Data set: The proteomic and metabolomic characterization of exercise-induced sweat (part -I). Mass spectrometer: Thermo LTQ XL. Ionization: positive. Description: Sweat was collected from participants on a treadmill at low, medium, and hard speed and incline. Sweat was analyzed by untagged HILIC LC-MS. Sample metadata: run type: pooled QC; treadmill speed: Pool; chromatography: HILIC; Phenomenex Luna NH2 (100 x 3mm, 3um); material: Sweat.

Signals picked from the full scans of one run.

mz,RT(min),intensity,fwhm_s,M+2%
116.070,0.12,1.4e5,6,-
124.087,0.17,1.6e5,11,-
186.873,0.18,1.3e5,2,-
74.060,0.19,1.4e5,9,-
116.070,0.23,1.8e5,13,-
74.060,0.25,1.6e5,2,-
124.087,0.29,1.6e5,5,-
74.060,0.39,1.4e5,9,-
124.087,0.42,1.3e5,9,-
372.240,0.55,1.7e5,1,-
328.213,0.55,1.7e5,2,-
416.267,0.56,1.8e5,2,-
366.320,0.56,2.6e5,2,-
393.285,0.57,1.3e6,1,-
322.295,0.57,2.7e5,2,-
350.325,0.57,2.2e5,1,-
460.294,0.57,2.1e5,2,-
380.335,0.57,1.7e5,1,-
163.132,0.58,1.9e5,1,-
338.253,0.58,1.2e6,1,-
382.280,0.58,8.5e5,1,-
321.227,0.58,5.5e5,1,-
470.332,0.58,6.5e5,1,-
426.306,0.58,5.8e5,1,-
500.377,0.58,4.1e5,1,-
343.208,0.58,2.0e5,1,-
498.368,0.58,1.4e5,1,-
442.336,0.58,6.3e5,2,-
384.295,0.59,1.1e6,2,-
514.356,0.59,4.9e5,2,-
389.251,0.59,3.6e5,1,-
207.159,0.59,3.6e5,2,-
367.269,0.59,3.3e5,2,-
224.186,0.59,1.9e5,1,-
309.227,0.60,2.6e6,2,-
186.875,0.60,1.5e5,2,-
326.253,0.60,1.9e6,2,-
331.209,0.60,7.7e5,2,-
238.120,0.60,4.7e5,2,-
251.185,0.60,6.0e6,2,-
273.167,0.60,1.8e6,1,-
268.212,0.60,1.0e6,2,-
296.243,0.61,2.6e5,1,-
289.142,0.61,1.6e5,1,-
116.070,0.61,1.5e5,3,-
314.216,0.62,2.2e5,1,-
215.125,0.62,1.9e5,1,-
358.244,0.63,2.3e5,2,-
402.269,0.63,1.8e5,1,-
427.265,0.63,1.8e5,1,-
327.201,0.65,5.6e5,1,-
467.301,0.65,5.4e5,1,-
349.182,0.65,3.7e5,1,-
393.208,0.65,3.4e5,1,-
481.261,0.65,2.6e5,1,-
300.201,0.65,6.1e6,1,-
388.253,0.65,4.8e6,1,4
344.227,0.65,4.6e6,1,-
432.279,0.65,4.0e6,1,-
476.305,0.65,3.1e6,1,-
283.175,0.65,2.1e6,1,-
520.332,0.65,1.9e6,1,-
305.156,0.65,1.1e6,1,-
423.274,0.65,8.4e5,1,-
445.287,0.65,6.7e5,1,-
284.331,0.65,4.6e5,1,-
489.313,0.65,4.2e5,1,-
277.105,0.65,3.9e5,2,-
256.175,0.66,6.0e6,2,-
239.149,0.66,5.8e6,2,-
261.131,0.66,2.9e6,1,-
511.324,0.66,3.5e5,1,-
195.122,0.66,5.7e6,3,-
212.149,0.66,2.6e6,3,-
217.104,0.66,1.7e6,2,-
284.207,0.66,1.1e6,4,-
230.248,0.66,7.7e5,1,-
272.258,0.66,4.8e5,1,-
130.159,0.66,1.0e6,1,-
267.193,0.67,7.5e5,1,-
206.138,0.68,8.3e5,2,-
240.180,0.68,8.0e5,4,-
151.097,0.68,1.4e5,1,-
328.231,0.68,3.4e5,4,-
107.966,0.69,1.4e5,2,-
291.143,0.73,1.5e5,2,-
335.167,0.74,1.6e5,1,-
185.128,0.74,1.3e5,5,-
495.238,0.75,1.5e5,4,-
186.882,0.75,1.5e5,1,-
451.215,0.77,1.8e5,3,-
139.050,0.78,1.7e7,3,-
121.039,0.79,1.7e6,3,-
161.032,0.80,3.8e5,3,-
88.075,0.81,2.8e5,11,-
251.184,0.81,1.7e5,4,-
407.188,0.81,2.4e5,2,-
87.091,0.82,1.5e5,2,-
261.131,0.86,1.3e5,2,-
319.136,0.86,4.7e5,4,-
65.019,0.88,2.9e5,5,-
81.987,0.88,1.3e5,1,-
121.072,0.88,2.6e5,4,-
64.016,0.89,1.3e7,5,-
79.989,0.90,1.3e6,6,-
61.039,0.90,6.5e6,5,-
105.042,0.90,2.3e6,5,-
83.022,0.90,1.7e5,3,-
230.247,0.90,3.0e5,4,-
409.153,0.90,2.1e5,5,-
78.066,0.91,4.5e5,5,-
102.066,0.91,2.8e5,4,-
272.257,0.93,1.7e5,2,-
267.194,0.94,6.6e5,3,-
263.110,1.04,4.1e5,4,-
102.127,1.04,2.2e5,5,-
72.081,1.05,1.4e5,1,-
186.871,1.06,1.5e5,4,-
163.123,1.09,3.9e5,4,-
235.119,1.09,8.5e5,6,-
343.295,1.09,5.1e5,10,-
140.053,1.09,2.2e6,4,-
139.050,1.11,3.2e7,4,-
178.143,1.13,1.3e6,2,-
227.125,1.14,3.1e5,2,-
136.048,1.14,1.8e5,3,-
114.066,1.15,1.9e6,4,-
186.883,1.16,1.5e5,2,-
90.055,1.17,2.2e5,6,-
118.086,1.18,2.7e5,7,-
116.070,1.18,2.0e5,4,-
132.138,1.19,1.8e5,3,-
74.096,1.22,1.9e6,4,-
104.107,1.29,1.2e7,2,-
134.117,1.33,2.0e6,2,-
186.872,1.34,1.4e5,2,-
241.204,1.35,1.4e5,1,-
301.284,1.37,2.0e5,4,-
177.043,1.38,5.0e5,2,-
179.040,1.38,4.6e5,7,-
285.047,1.38,2.4e5,2,-
181.037,1.38,1.4e5,2,-
287.044,1.38,1.3e5,4,-
150.112,1.38,8.4e6,3,-
164.128,1.42,1.7e6,2,-
134.117,1.42,1.7e6,2,-
90.091,1.43,2.6e6,3,-
181.037,1.43,1.5e5,3,-
72.081,1.43,1.4e5,2,-
186.865,1.49,1.5e5,3,-
104.107,1.50,2.9e5,4,-
287.233,1.51,2.6e5,3,-
88.075,1.54,3.0e5,16,-
217.104,1.54,1.5e5,4,-
74.060,1.56,1.5e5,30,-
186.873,1.57,1.6e5,2,-
150.112,1.58,8.3e5,3,-
186.862,1.60,1.4e5,2,-
90.091,1.63,1.5e6,7,-
164.128,1.72,1.7e5,3,-
87.091,1.73,1.6e5,10,-
90.055,1.73,1.3e5,1,-
195.122,1.78,1.8e5,19,-
100.112,1.78,3.3e5,74,-
104.106,1.79,1.4e5,3,-
186.861,1.85,1.3e5,1,-
186.881,1.86,1.4e5,2,-
186.879,1.96,1.5e5,2,-
87.091,2.03,1.4e5,28,-
186.876,2.04,1.5e5,1,-
116.070,2.07,1.6e5,9,-
74.060,2.07,1.5e5,5,-
195.122,2.08,1.7e5,9,-
217.104,2.09,1.7e5,3,-
74.096,2.10,1.5e6,82,-
231.170,2.13,3.7e5,6,-
217.104,2.14,1.4e5,6,-
124.087,2.14,1.3e5,4,-
106.086,2.19,8.6e5,12,-
124.086,2.21,1.5e5,3,-
116.070,2.24,1.4e5,10,-
126.022,2.25,2.3e5,6,-
217.104,2.25,1.3e5,1,-
74.060,2.36,1.4e5,16,-
61.039,2.43,1.6e5,9,-
87.091,2.43,1.4e5,14,-
195.122,2.44,1.8e5,16,-
76.075,2.45,1.3e5,7,-
139.050,2.46,1.7e5,9,-
74.060,2.47,1.3e5,3,-
217.103,2.50,1.3e5,2,-
217.103,2.52,1.4e5,1,-
182.160,2.58,1.8e5,8,-
186.867,2.59,1.3e5,1,-
139.050,2.60,1.3e5,10,-
115.086,2.62,3.5e6,11,-
186.869,2.62,1.3e5,1,-
409.150,2.75,1.6e5,4,-
61.039,2.76,1.4e5,1,-
118.086,2.82,6.4e5,9,-
